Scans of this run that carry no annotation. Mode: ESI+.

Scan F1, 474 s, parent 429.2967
109.0807: 4
119.0060: 6
147.0387: 25
158.9674: 5
187.0712: 5
199.7790: 6
242.2904: 6
268.0985: 4
268.2834: 4
309.2810: 6
324.2036: 5
327.2265: 38
328.2010: 5
328.2362: 8
354.1973: 5
359.2672: 4
380.3892: 5
382.3972: 6
409.3884: 7
411.3510: 4
427.3906: 13
429.2957: 100

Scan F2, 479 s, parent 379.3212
81.0696: 44
123.0885: 63
133.1023: 73
147.1251: 100
149.0566: 63
172.1397: 49
180.0874: 39
184.0578: 46
187.1376: 68
191.0339: 78
193.8953: 63
195.1347: 56
207.0615: 85
254.2027: 51
264.2384: 51
289.2455: 54
303.3102: 80
312.8286: 41
361.2704: 73
377.3521: 59

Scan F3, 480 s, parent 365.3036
365.1389: 3
365.3038: 100

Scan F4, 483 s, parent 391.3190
89.0643: 4
97.0650: 5
161.0607: 3
181.0970: 6
291.8843: 4
329.2445: 3
345.2115: 3
346.3418: 4
349.2585: 4
350.3272: 5
357.1917: 3
375.8022: 6
389.1599: 3
389.2571: 6
389.3007: 5
389.3718: 5
391.3180: 100

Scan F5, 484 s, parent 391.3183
100.1127: 6
127.1127: 5
137.1075: 10
176.9689: 8
221.1205: 8
239.0329: 10
251.8737: 8
252.8816: 7
359.2930: 5
362.6688: 7
371.2642: 7
373.3159: 9
389.1975: 6
389.2513: 10
389.3034: 13
389.3402: 6
391.3234: 100

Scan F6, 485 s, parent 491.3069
93.0552: 9
118.0655: 16
133.0775: 12
134.0826: 15
135.0861: 7
145.0799: 7
146.0931: 7
147.0896: 10
180.8709: 6
184.8934: 7
188.0855: 11
190.9699: 7
207.0892: 7
329.2887: 13
330.3039: 35
345.2951: 14
355.2547: 10
455.3717: 7
470.3676: 7
488.2572: 6
489.3581: 13
491.3084: 100

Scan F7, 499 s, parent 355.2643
81.0683: 7
82.9434: 10
85.1000: 10
107.0861: 9
119.0875: 6
121.0916: 8
132.0913: 7
147.1124: 14
148.0904: 6
175.1071: 17
201.1627: 8
207.1424: 7
238.1504: 8
245.1603: 7
246.1714: 14
248.1796: 13
255.2045: 7
308.2159: 7
320.2476: 11
353.2010: 8
353.3578: 17
355.2648: 100

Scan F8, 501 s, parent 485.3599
107.9637: 10
136.0468: 11
160.9621: 11
162.1198: 8
170.0572: 6
172.0778: 6
173.0199: 7
228.1296: 5
238.0737: 6
345.1730: 7
348.8125: 8
379.2227: 7
459.8637: 7
464.2863: 6
470.2715: 9
480.9015: 7
482.2477: 5
483.0014: 7
483.2689: 6
483.3034: 7
483.4365: 9
485.3615: 100

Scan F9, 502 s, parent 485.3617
83.0829: 8
118.0658: 8
162.1084: 6
163.0372: 7
184.0729: 6
197.0787: 8
244.8416: 5
253.2769: 6
271.0691: 6
300.7935: 5
337.1624: 7
341.2974: 6
348.2559: 5
412.3208: 5
421.2286: 5
436.3066: 8
442.8160: 7
464.4268: 6
480.7527: 6
482.2884: 5
482.3844: 7
485.3644: 100

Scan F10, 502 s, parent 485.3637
162.1054: 9
176.9923: 7
199.0238: 6
218.0219: 8
226.9501: 7
229.1293: 7
230.0488: 8
237.2480: 7
255.1252: 7
268.2972: 7
310.3026: 11
313.2670: 9
342.3130: 8
342.7713: 8
393.2133: 7
436.7739: 6
465.2769: 8
482.4023: 10
482.4893: 6
482.8118: 7
483.2104: 6
485.3644: 100

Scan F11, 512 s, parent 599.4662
139.1133: 3
162.9096: 4
197.1919: 3
266.1510: 4
319.1497: 5
319.2245: 14
320.2258: 5
321.2368: 3
322.2378: 3
371.2378: 4
375.2300: 3
428.3356: 4
434.3354: 3
488.2491: 4
556.8553: 4
557.1353: 4
581.4109: 3
596.4387: 4
597.3807: 5
597.4439: 11
597.4960: 3
599.4631: 100

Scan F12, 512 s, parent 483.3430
165.0883: 8
169.1071: 7
192.1021: 8
243.0651: 8
252.1256: 8
264.2681: 10
270.3130: 9
378.6971: 9
424.3348: 21
441.2953: 71
442.2989: 38
442.3373: 9
443.3012: 11
458.2825: 8
462.5571: 9
464.4337: 13
467.4055: 8
480.5389: 28
481.2608: 13
481.3103: 8
481.4199: 19
483.3477: 100

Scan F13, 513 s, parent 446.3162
130.0480: 11
140.9849: 7
158.9824: 10
171.1239: 9
181.0187: 8
207.1007: 8
207.1460: 12
221.1264: 7
258.1364: 19
296.2593: 11
303.1839: 8
325.2632: 9
337.1043: 6
399.2235: 8
406.2730: 8
430.4054: 7
443.3263: 11
444.1474: 7
444.1914: 11
444.2545: 7
444.2998: 15
446.3184: 100

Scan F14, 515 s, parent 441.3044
105.0452: 3
147.1190: 3
161.0576: 3
176.9831: 3
193.1232: 2
197.0765: 3
223.0805: 2
238.1179: 2
255.1232: 3
281.2279: 2
284.7545: 2
299.2633: 4
315.1751: 2
374.9689: 3
385.2220: 2
398.3267: 5
409.3227: 2
423.0516: 3
438.5015: 22
439.2311: 5
439.5045: 8
441.2983: 100

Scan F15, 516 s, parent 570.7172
123.0402: 8
129.1251: 7
190.1676: 7
248.1679: 8
252.2648: 10
281.2609: 17
283.2736: 8
285.2842: 9
303.2072: 7
339.2903: 10
428.3200: 7
445.2784: 8
487.8228: 9
534.5275: 12
535.3353: 8
552.5348: 12
553.5472: 17
567.3160: 9
568.5246: 14
568.5655: 30
569.1885: 8
570.7213: 100

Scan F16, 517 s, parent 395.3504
81.0672: 6
85.0992: 5
123.0402: 4
127.1384: 7
157.0885: 6
183.1178: 4
184.1143: 7
197.1178: 8
209.0826: 4
217.0400: 8
218.1882: 5
253.0557: 6
265.2626: 10
267.9646: 6
302.8561: 7
311.2987: 7
323.2807: 6
334.2339: 4
338.3407: 4
393.2161: 14
395.3516: 100

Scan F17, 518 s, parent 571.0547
99.0819: 4
117.1016: 4
139.1547: 4
176.1376: 4
186.1245: 6
200.0106: 4
232.0611: 4
248.1698: 6
270.2817: 5
288.2325: 4
288.3049: 4
291.2177: 4
295.2271: 8
357.2787: 7
534.5398: 8
535.5234: 5
552.5456: 16
553.5431: 16
568.5002: 4
568.5677: 11
569.2739: 5
571.0544: 100

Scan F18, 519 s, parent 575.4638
109.1004: 2
161.1295: 4
189.1669: 3
212.1463: 3
264.2697: 4
293.2109: 3
295.2253: 8
313.2783: 2
321.2422: 9
322.2372: 3
357.2789: 30
358.2833: 6
428.1749: 2
504.4340: 3
535.7550: 2
554.5093: 3
572.4757: 2
572.5333: 3
573.3156: 2
573.4623: 6
573.5151: 3
575.4661: 100

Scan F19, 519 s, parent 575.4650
99.0438: 1
144.0382: 1
151.1479: 1
231.1747: 2
264.2165: 1
264.2686: 2
265.2777: 2
282.2849: 1
321.2403: 16
322.2057: 1
322.2458: 5
357.2846: 8
504.3453: 1
504.4452: 4
505.4405: 4
554.5107: 1
560.5020: 1
572.5106: 3
573.3997: 1
573.4500: 6
573.5016: 4
575.4648: 100

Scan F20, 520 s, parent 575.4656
90.9789: 2
141.1698: 2
169.0407: 2
184.8937: 2
221.1629: 2
282.2755: 3
293.2072: 2
300.2982: 3
321.2011: 3
321.2389: 14
325.1662: 2
357.2790: 6
427.3300: 2
504.4340: 5
505.4416: 4
554.5142: 3
572.0277: 4
572.3893: 2
572.5214: 3
573.3540: 6
573.4905: 15
575.4653: 100

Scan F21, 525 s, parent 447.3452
179.1223: 5
184.8888: 7
186.0074: 4
223.1376: 5
226.9519: 4
275.0922: 5
291.8794: 9
295.1750: 4
307.1564: 5
309.8381: 5
325.1326: 5
329.1700: 5
331.2638: 8
359.9651: 5
399.2322: 5
399.3624: 5
403.3682: 5
445.1693: 7
445.2370: 22
445.3135: 7
445.3737: 4
447.3425: 100

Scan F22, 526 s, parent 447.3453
105.0324: 10
149.1328: 7
155.0094: 14
163.1448: 6
165.9663: 8
184.8920: 6
215.1762: 8
217.0203: 6
265.1201: 7
331.2628: 9
381.2110: 10
390.1483: 7
399.3494: 9
400.2444: 12
404.7407: 9
430.3693: 8
438.8134: 7
444.3328: 15
445.1829: 14
445.2435: 35
445.3176: 7
447.3415: 100

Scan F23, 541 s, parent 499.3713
132.1042: 7
185.0588: 7
211.2193: 7
218.1193: 9
245.1513: 17
270.2872: 11
271.2844: 10
280.2939: 7
284.8124: 9
298.3146: 6
299.1733: 6
299.1994: 9
327.1645: 8
327.2299: 21
328.2046: 9
458.2789: 6
480.4605: 12
481.4846: 7
496.3444: 7
497.2969: 12
497.3514: 8
499.3716: 100

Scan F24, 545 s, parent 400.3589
112.0795: 6
133.1044: 3
135.1156: 2
137.0775: 4
138.1248: 2
159.1142: 6
182.1298: 3
201.1694: 3
216.0568: 2
226.9520: 3
230.0753: 2
238.1293: 6
253.1139: 3
269.1288: 2
284.8070: 2
310.1313: 3
342.2124: 6
380.3452: 3
381.2536: 3
398.3044: 4
398.3330: 4
400.3583: 100

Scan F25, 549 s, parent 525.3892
87.0472: 4
143.1079: 2
190.9073: 5
223.2054: 3
245.1505: 33
246.1571: 2
259.9966: 4
270.3195: 3
325.1524: 2
325.2116: 38
326.2165: 9
329.1285: 2
343.1781: 3
464.6940: 2
491.2799: 3
522.4857: 3
522.6016: 18
523.2595: 3
523.2874: 4
523.3965: 3
523.5966: 12
525.3906: 100

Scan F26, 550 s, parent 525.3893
183.1035: 3
188.9097: 5
230.1107: 3
245.1501: 24
248.8015: 4
250.2489: 5
255.1549: 3
279.1685: 3
293.1567: 3
294.2078: 3
298.3504: 4
299.3544: 3
323.2130: 3
325.2119: 37
326.2129: 10
385.1881: 4
439.4493: 3
506.5145: 3
522.5992: 19
523.3038: 3
523.5926: 7
525.3878: 100

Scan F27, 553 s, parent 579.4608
137.0916: 11
189.1109: 12
195.1360: 12
221.9182: 11
226.2567: 10
247.2473: 11
259.2019: 13
263.2279: 14
265.2772: 17
281.2497: 10
343.1840: 14
346.2439: 11
379.2882: 27
448.3629: 11
478.4530: 12
557.3844: 10
576.4267: 12
576.4980: 65
577.2986: 18
577.3934: 15
577.4894: 72
579.4606: 100

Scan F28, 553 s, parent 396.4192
90.9776: 13
93.0701: 8
110.0718: 12
114.0534: 7
158.9636: 33
161.0024: 6
214.2526: 6
216.0984: 7
217.1951: 6
226.9236: 9
226.9525: 19
227.2295: 9
232.0871: 7
256.2545: 8
270.2438: 6
284.2870: 16
285.2947: 7
299.1586: 6
372.2027: 6
379.3178: 10
380.2777: 8
396.4167: 100

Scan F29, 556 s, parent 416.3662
80.9498: 4
87.9788: 5
107.0522: 6
107.0776: 6
146.1080: 5
150.0734: 18
151.0297: 6
151.0751: 100
152.0806: 19
166.0878: 6
178.0959: 10
190.0975: 11
191.1021: 5
205.1148: 5
219.1672: 7
243.2166: 5
313.1804: 4
320.1314: 6
340.2833: 5
358.0186: 6
414.3377: 9
416.3676: 77

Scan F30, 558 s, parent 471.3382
80.9488: 6
82.9343: 7
104.9915: 13
129.0131: 6
151.9833: 7
156.0915: 6
163.9115: 7
209.0796: 8
237.1020: 8
252.8799: 7
283.1689: 7
302.1755: 6
302.7675: 7
304.8269: 7
328.0153: 6
332.9636: 8
404.9828: 6
429.4052: 8
450.9935: 11
453.2195: 8
469.3544: 6
471.3342: 100

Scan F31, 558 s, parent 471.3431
91.0546: 4
104.9920: 8
121.0678: 5
165.0880: 4
189.1036: 3
253.2225: 3
267.1555: 4
293.8627: 3
302.8233: 6
304.0710: 3
353.7946: 3
411.3256: 6
427.8802: 3
428.3015: 4
431.3436: 5
468.2844: 3
468.3688: 6
468.5415: 3
468.9265: 4
469.1079: 6
469.1608: 4
471.3391: 100

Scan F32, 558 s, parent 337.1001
86.1063: 54
135.1129: 56
148.0806: 54
159.1153: 56
169.0316: 49
170.9964: 51
200.1154: 54
207.1402: 71
207.2174: 81
208.9195: 41
209.1363: 46
277.1401: 95
318.2102: 44
333.7481: 56
335.1436: 76
335.2119: 100

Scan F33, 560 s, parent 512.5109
95.0848: 13
216.9293: 11
228.2383: 24
229.2398: 10
238.2488: 15
256.2611: 9
265.2209: 10
284.2896: 20
321.1423: 14
449.2426: 9
451.1896: 8
459.4780: 15
469.3256: 13
473.3948: 8
492.4701: 10
494.4970: 100
495.4898: 46
496.5009: 14
504.2671: 8
509.6086: 10
509.8226: 9
512.5058: 90

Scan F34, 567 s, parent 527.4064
238.2540: 6
245.1482: 16
246.1527: 4
250.2553: 43
251.2616: 12
252.2455: 3
252.2682: 4
264.2681: 12
265.2775: 10
268.2632: 3
279.2891: 3
282.2828: 2
299.1922: 4
327.1845: 3
327.2279: 43
328.2341: 4
488.4882: 3
489.4881: 5
506.4946: 31
507.5048: 14
508.5108: 7
527.4066: 100

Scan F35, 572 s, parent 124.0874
83.0620: 1
124.0871: 100

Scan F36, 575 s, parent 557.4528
123.0415: 6
190.0171: 5
191.0665: 5
210.2353: 8
236.0342: 5
264.2564: 8
273.1729: 7
276.2524: 7
310.3110: 6
312.2140: 5
312.2540: 17
319.2907: 6
326.2136: 6
327.2308: 6
465.3757: 5
538.4760: 6
554.3683: 6
554.4241: 32
555.2794: 9
555.4218: 12
555.5015: 6
557.4570: 100

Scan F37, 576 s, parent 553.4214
111.1133: 1
124.0848: 1
264.2734: 2
265.2726: 2
272.2071: 1
273.1802: 15
274.1928: 1
296.3297: 2
298.2735: 2
298.3476: 8
299.3524: 2
312.8315: 1
325.2112: 26
326.2166: 7
326.2972: 1
550.5264: 2
550.6279: 100
551.2535: 2
551.5462: 1
551.6318: 45
551.8177: 2
553.4213: 48

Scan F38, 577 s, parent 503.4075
99.0452: 4
208.0599: 4
267.1217: 4
274.1804: 4
291.1105: 4
295.1453: 4
322.9772: 5
345.1934: 4
353.2335: 4
365.2668: 8
427.2453: 4
443.1473: 4
443.3547: 6
458.2894: 4
460.4230: 4
462.3885: 5
495.2780: 4
500.3292: 4
501.3411: 10
501.3751: 6
501.8160: 4
503.4057: 100

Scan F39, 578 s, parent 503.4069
86.0967: 8
137.0979: 9
177.0942: 6
236.2451: 10
265.1106: 7
309.1982: 8
331.2758: 13
336.9604: 9
353.1798: 7
431.7701: 9
457.9786: 6
458.2774: 7
473.5576: 7
484.2108: 6
494.1407: 14
500.2628: 7
500.3272: 6
501.1604: 8
501.2072: 7
501.3307: 11
501.3893: 8
503.4096: 100

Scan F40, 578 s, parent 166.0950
84.0459: 5
84.0644: 5
97.0636: 5
107.0527: 10
120.0891: 5
121.9903: 7
124.0647: 5
124.0881: 100
125.0825: 18
126.0579: 5
148.0903: 7
149.0859: 6
150.0673: 8
166.0971: 83

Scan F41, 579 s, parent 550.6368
79.0556: 1
94.0703: 1
139.0332: 1
139.9104: 1
149.1372: 1
178.1208: 1
234.1355: 1
247.1447: 1
251.1253: 1
268.2343: 2
268.3042: 1
273.1869: 2
282.2747: 1
298.3472: 7
299.3494: 2
325.1436: 1
325.2124: 9
327.2239: 1
532.3162: 1
547.4044: 2
548.5034: 2
550.6307: 100

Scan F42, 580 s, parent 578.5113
146.8847: 6
153.1671: 4
215.1473: 4
252.2087: 4
262.2660: 6
264.2662: 5
277.2062: 4
279.2410: 13
299.1683: 4
299.1909: 10
300.1989: 6
325.1285: 5
325.2066: 5
337.0977: 5
343.2299: 4
349.2725: 5
543.5028: 5
575.3882: 7
575.4154: 9
575.5104: 9
576.4591: 56
578.5104: 100

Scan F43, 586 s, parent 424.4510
85.1018: 3
90.9728: 7
114.1299: 5
123.0418: 3
135.0382: 4
166.0953: 3
200.2054: 7
219.1315: 3
223.1146: 4
253.1181: 3
257.2731: 6
267.1621: 4
284.2952: 4
311.0757: 3
363.2234: 5
364.2306: 4
381.9990: 4
385.1911: 5
422.2104: 5
422.3820: 10
422.4371: 5
424.4532: 100

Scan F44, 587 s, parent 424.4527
85.0277: 4
110.1002: 3
120.9834: 3
135.0827: 5
156.0653: 4
159.0459: 3
200.1941: 3
207.1026: 3
220.1170: 3
225.0728: 4
228.2337: 3
228.9555: 4
251.1189: 4
253.1087: 4
277.1401: 3
293.1447: 4
295.1096: 3
312.1568: 3
363.1767: 3
386.1977: 4
422.2339: 4
424.4525: 100

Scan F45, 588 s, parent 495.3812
90.9756: 10
125.0953: 10
158.9664: 12
170.0631: 7
186.9540: 8
203.0638: 9
221.1119: 12
226.9537: 9
229.0118: 8
245.2289: 10
270.3102: 7
291.0621: 14
307.2000: 10
309.1433: 9
393.0970: 6
407.2553: 6
478.4358: 7
493.2171: 14
493.3842: 7
493.4294: 12
493.5459: 15
495.3759: 100

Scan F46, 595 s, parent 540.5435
109.1012: 12
226.9153: 7
242.2530: 8
243.2621: 10
256.2618: 20
264.2685: 30
266.2214: 7
270.2766: 9
282.2845: 19
284.0385: 6
284.3005: 26
298.3106: 22
299.3164: 12
316.3203: 14
470.8017: 7
520.5117: 19
522.5228: 100
523.5340: 21
537.1385: 7
537.2494: 16
538.3446: 9
538.5637: 11

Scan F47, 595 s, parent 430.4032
85.1037: 5
90.9777: 5
93.0717: 4
129.0759: 5
133.0865: 7
139.0757: 5
149.1363: 9
163.1474: 4
169.1060: 5
226.9681: 7
316.3125: 4
339.2437: 4
367.9597: 6
373.2312: 4
375.2138: 4
386.9443: 4
391.3390: 6
410.4343: 6
410.6691: 5
414.2950: 6
428.3107: 14
430.4028: 100

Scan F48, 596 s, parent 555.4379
87.0422: 4
219.0600: 3
261.1469: 4
264.2729: 7
268.2910: 7
273.1788: 23
274.1863: 7
275.1907: 6
282.2807: 6
314.2106: 5
327.1601: 5
327.2274: 39
461.0871: 4
532.7631: 3
551.6202: 5
551.7502: 4
552.5409: 5
552.6379: 38
553.2891: 4
553.3497: 7
553.6576: 4
555.4382: 100

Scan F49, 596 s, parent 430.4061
83.0859: 5
90.9772: 4
105.0553: 5
144.0047: 4
147.1186: 3
165.0867: 6
167.0754: 4
220.0602: 3
226.9655: 6
228.9573: 3
240.9711: 4
261.1020: 4
295.8852: 4
301.0862: 8
329.2625: 4
331.2253: 4
339.0147: 5
369.2224: 5
427.3115: 6
428.3187: 10
430.4044: 100

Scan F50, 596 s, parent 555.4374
207.1391: 2
255.1516: 2
264.2724: 2
268.3018: 3
273.1420: 2
273.1819: 26
274.1843: 3
298.3412: 2
327.1655: 2
327.2262: 49
328.2299: 8
490.9366: 2
525.9836: 2
534.4173: 2
535.5295: 3
551.2650: 2
551.6387: 4
552.6340: 13
553.2933: 2
553.3445: 6
553.5746: 2
555.4355: 100

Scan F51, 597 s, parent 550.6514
77.0392: 15
80.9477: 12
85.1047: 11
124.0849: 11
142.0847: 12
156.0983: 15
173.1207: 12
183.0066: 14
273.1808: 89
278.2842: 22
296.2966: 13
296.3321: 43
298.3156: 15
298.3503: 100
327.2290: 98
345.2321: 14
346.2940: 12
461.4175: 15
547.3933: 15
548.3123: 17
548.3460: 13
548.6490: 17

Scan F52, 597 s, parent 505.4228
177.0524: 1
196.1392: 1
219.1411: 1
253.1060: 1
291.2774: 1
305.2473: 2
333.2704: 1
334.2854: 1
430.4410: 1
441.8029: 1
442.4915: 1
445.3655: 1
449.9059: 1
455.2018: 1
458.0642: 1
463.3612: 1
488.1245: 1
501.9713: 1
502.2819: 1
503.2873: 4
505.4233: 100

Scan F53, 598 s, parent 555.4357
81.0730: 1
112.0799: 1
152.1750: 1
200.1298: 1
264.2672: 1
265.2589: 1
273.1822: 30
274.1836: 4
278.2859: 2
299.1972: 1
325.2366: 1
327.2271: 41
328.2312: 12
329.2345: 1
430.6877: 1
497.2410: 1
534.5167: 1
551.6209: 1
552.4614: 1
552.6337: 3
553.4650: 1
555.4365: 100

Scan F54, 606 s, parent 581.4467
87.0440: 4
93.0697: 4
144.8476: 5
247.1740: 4
247.2378: 5
262.2418: 4
264.2336: 4
273.1896: 4
281.2492: 10
283.2822: 4
301.2156: 14
302.2080: 5
306.2819: 4
325.2112: 32
326.2181: 9
327.2337: 13
328.2318: 8
515.3307: 5
578.6595: 12
579.2982: 7
579.6761: 7
581.4506: 100

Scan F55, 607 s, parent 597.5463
90.9745: 15
139.1160: 14
142.1346: 17
196.0475: 15
237.2245: 16
268.2990: 23
277.2262: 41
281.3125: 14
297.2712: 31
299.1448: 15
323.2395: 17
345.2409: 32
386.9767: 17
420.1158: 18
449.7471: 16
530.9814: 17
531.4407: 100
532.0532: 16
532.4559: 27
580.5573: 39
595.3315: 18
595.5200: 20

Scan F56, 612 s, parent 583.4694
80.9466: 2
123.0826: 3
139.1024: 2
200.9914: 2
301.1532: 3
301.2136: 24
302.2194: 4
303.1962: 3
303.2303: 8
305.2458: 3
325.2124: 19
326.2120: 4
333.2717: 2
366.2406: 3
395.1715: 3
545.0656: 2
548.5615: 2
559.8654: 2
580.4343: 3
581.2799: 4
581.4539: 61
583.4707: 100

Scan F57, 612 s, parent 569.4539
109.1055: 7
123.0457: 5
190.0243: 5
264.1348: 5
282.2772: 8
282.3113: 6
287.2003: 34
288.2018: 14
311.3059: 8
327.2282: 33
327.6940: 6
328.2274: 20
329.2431: 7
422.2234: 6
507.2986: 5
548.5504: 5
566.5474: 9
566.6292: 6
567.2692: 7
567.3392: 7
567.5068: 8
569.4517: 100

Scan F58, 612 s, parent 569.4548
97.0679: 3
190.1277: 4
226.2491: 3
265.1085: 3
282.2741: 3
284.2995: 4
287.1946: 16
288.1998: 5
290.2080: 3
327.2276: 47
328.1689: 4
328.2285: 10
368.0574: 3
374.0861: 3
434.9533: 3
469.3049: 4
498.8200: 3
548.7010: 3
567.2777: 4
567.3262: 4
567.4852: 3
569.4522: 100

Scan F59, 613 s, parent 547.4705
97.0774: 3
130.0853: 3
188.9570: 3
234.1211: 3
236.8059: 3
243.0778: 3
285.1191: 3
296.3394: 3
298.3478: 32
299.3476: 5
303.1167: 3
307.2163: 3
308.2519: 3
345.2475: 3
463.4093: 3
482.3989: 3
515.2911: 4
545.3676: 9
545.4221: 4
545.4532: 7
545.5493: 4
547.4676: 100

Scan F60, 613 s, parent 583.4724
237.1308: 8
243.9489: 6
263.2410: 8
301.2144: 23
303.2297: 18
304.2207: 7
305.1720: 6
305.2793: 7
319.2348: 7
325.2110: 56
326.2158: 10
332.2590: 6
343.9179: 7
344.2380: 7
351.0433: 7
433.3406: 8
467.0250: 11
580.5566: 8
581.2669: 8
581.3550: 14
581.4593: 100
583.4670: 81

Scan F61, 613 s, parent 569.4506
163.0000: 5
169.0269: 5
266.2845: 4
287.1966: 10
288.2032: 6
298.3431: 5
327.2273: 26
328.2363: 15
330.2579: 5
362.9283: 5
369.3711: 5
423.3354: 6
525.0374: 5
548.9984: 5
566.4816: 5
566.5396: 8
566.6104: 6
567.2231: 4
567.3571: 15
567.4805: 5
567.8659: 10
569.4483: 100

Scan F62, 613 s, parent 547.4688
91.9823: 6
122.1116: 6
123.9597: 5
133.9759: 6
153.0573: 5
178.9463: 6
212.0302: 6
265.2106: 5
270.1180: 6
284.2977: 5
298.3507: 36
299.3394: 7
305.2498: 10
311.3241: 6
345.2333: 6
347.3329: 7
371.2401: 5
461.2155: 6
520.9490: 6
545.2867: 9
545.3970: 10
547.4655: 100

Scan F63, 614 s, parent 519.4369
139.1137: 5
183.1071: 5
195.9679: 5
221.0712: 5
236.2316: 6
237.1052: 5
249.1334: 6
251.0896: 8
253.1057: 9
270.3131: 5
271.3171: 9
305.2000: 7
310.1351: 10
319.2607: 12
347.2151: 5
382.9590: 8
401.2461: 7
448.9288: 8
465.2267: 7
516.3638: 19
517.3586: 20
519.4398: 100

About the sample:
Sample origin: Homo sapiens
Mass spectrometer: impact
Method: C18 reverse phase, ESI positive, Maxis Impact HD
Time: day 18
Extract: ethanol-water (9:1)
Material: feces
Clinical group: healthy
Dataset: Malawi Legume Study
MassIVE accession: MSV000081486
